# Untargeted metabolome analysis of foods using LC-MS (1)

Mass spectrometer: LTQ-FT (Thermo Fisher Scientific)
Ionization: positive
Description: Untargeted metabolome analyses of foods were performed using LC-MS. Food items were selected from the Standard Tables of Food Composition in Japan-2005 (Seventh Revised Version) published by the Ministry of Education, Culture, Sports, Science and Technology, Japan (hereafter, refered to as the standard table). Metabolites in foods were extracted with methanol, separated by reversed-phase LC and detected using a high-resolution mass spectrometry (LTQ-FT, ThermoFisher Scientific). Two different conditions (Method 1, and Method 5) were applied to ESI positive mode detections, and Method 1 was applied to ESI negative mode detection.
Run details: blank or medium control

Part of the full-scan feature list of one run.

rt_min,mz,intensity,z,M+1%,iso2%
88.46,613.788,5.7e3,-,-,-
88.46,373.240,4.1e3,1,27,-
88.46,394.584,3.4e3,-,-,-
88.50,343.266,5.9e3,1,20,-
88.50,690.515,5.5e3,-,-,-
88.50,424.936,3.2e3,-,-,-
88.61,458.278,6.1e3,-,-,-
88.61,454.247,3.2e3,-,-,-
88.61,314.269,3.1e3,-,-,-
88.61,394.580,3.0e3,-,-,-
88.65,281.247,3.0e3,-,-,-
88.68,690.492,5.3e3,-,-,-
88.68,613.769,4.9e3,-,-,-
88.68,283.263,4.9e3,-,-,-
88.68,789.128,3.4e3,-,-,-
88.68,552.397,3.2e3,-,-,-
88.68,279.232,2.5e3,-,-,-
88.72,424.931,3.3e3,-,-,-
88.75,299.240,2.6e3,-,-,-
88.83,281.247,2.9e3,-,-,-
88.86,690.525,6.2e3,-,-,-
88.86,789.168,4.6e3,-,-,-
88.86,552.425,4.2e3,-,-,-
88.86,394.592,3.3e3,-,-,-
88.86,424.945,3.1e3,-,-,-
88.86,298.246,2.7e3,-,-,-
88.86,328.275,2.5e3,-,-,-
88.90,535.838,3.5e3,-,-,-
88.90,249.206,2.7e3,-,-,-
88.90,299.240,2.7e3,-,-,-
88.90,460.355,2.5e3,-,-,-
88.97,342.254,2.9e3,-,-,-
89.04,613.814,5.9e3,-,-,-
89.04,283.263,4.4e3,-,-,-
89.04,373.240,4.2e3,1,30,-
89.04,789.186,4.2e3,-,-,-
89.04,552.434,3.7e3,-,-,-
89.04,1381.018,3.2e3,-,-,-
89.04,424.951,3.2e3,-,-,-
89.04,431.243,2.9e3,-,-,-
89.08,253.086,2.8e3,-,-,-
89.08,279.232,2.6e3,-,-,-
89.12,328.274,2.9e3,-,-,-
89.15,394.598,3.2e3,-,-,-
89.19,789.171,4.6e3,-,-,-
89.19,376.288,4.5e3,-,-,-
89.25,283.263,4.0e3,-,-,-
89.25,743.436,3.5e3,-,-,-
89.25,342.254,3.0e3,-,-,-
89.29,552.414,3.7e3,-,-,-
89.29,311.221,3.4e3,-,-,-
89.29,313.237,2.6e3,-,-,-
89.33,690.500,4.8e3,-,-,-
89.33,552.402,2.9e3,-,-,-
89.33,424.929,2.7e3,-,-,-
89.33,394.577,2.5e3,-,-,-
89.36,690.516,6.0e3,-,-,-
89.36,281.247,3.5e3,-,-,-
89.40,831.488,5.9e3,1,53,16
89.40,424.940,3.6e3,-,-,-
89.40,314.269,2.8e3,-,-,-
89.44,364.269,3.6e3,-,-,-
89.47,345.282,3.6e3,-,-,-
89.47,422.257,3.1e3,-,-,-
89.51,1380.978,2.9e3,-,-,-
89.51,440.304,2.8e3,-,-,-
89.58,454.246,3.0e3,-,-,-
89.58,279.232,3.0e3,-,-,-
89.62,690.526,6.0e3,-,-,-
89.62,346.295,3.3e3,-,-,-
89.62,311.222,2.6e3,-,-,-
89.66,552.431,3.6e3,-,-,-
89.66,357.245,2.6e3,-,-,-
89.66,920.691,2.6e3,-,-,-
89.66,249.206,2.5e3,-,-,-
89.69,690.537,5.7e3,-,-,-
89.69,613.813,5.4e3,-,-,-
89.69,394.596,3.0e3,-,-,-
89.69,424.949,3.0e3,-,-,-
89.73,281.247,3.9e3,-,-,-
89.73,613.820,3.6e3,-,-,-
89.73,552.440,2.5e3,-,-,-
89.77,552.414,4.0e3,-,-,-
89.84,364.269,3.2e3,-,-,-
89.84,279.232,3.2e3,-,-,-
89.84,314.269,2.8e3,-,-,-
89.88,552.407,4.0e3,-,-,-
89.88,454.283,3.4e3,1,27,-
89.91,690.498,5.9e3,-,-,-
89.91,613.779,5.9e3,-,-,-
89.91,552.397,4.2e3,-,-,-
89.91,328.275,3.7e3,-,-,-
89.91,394.574,3.2e3,-,-,-
89.91,424.925,3.1e3,-,-,-
89.91,744.440,2.8e3,-,-,-
89.91,460.334,2.6e3,-,-,-
89.95,311.221,3.0e3,-,-,-
89.95,253.086,2.5e3,-,-,-
89.98,502.193,2.7e3,-,-,-
90.02,743.436,5.9e3,-,-,-
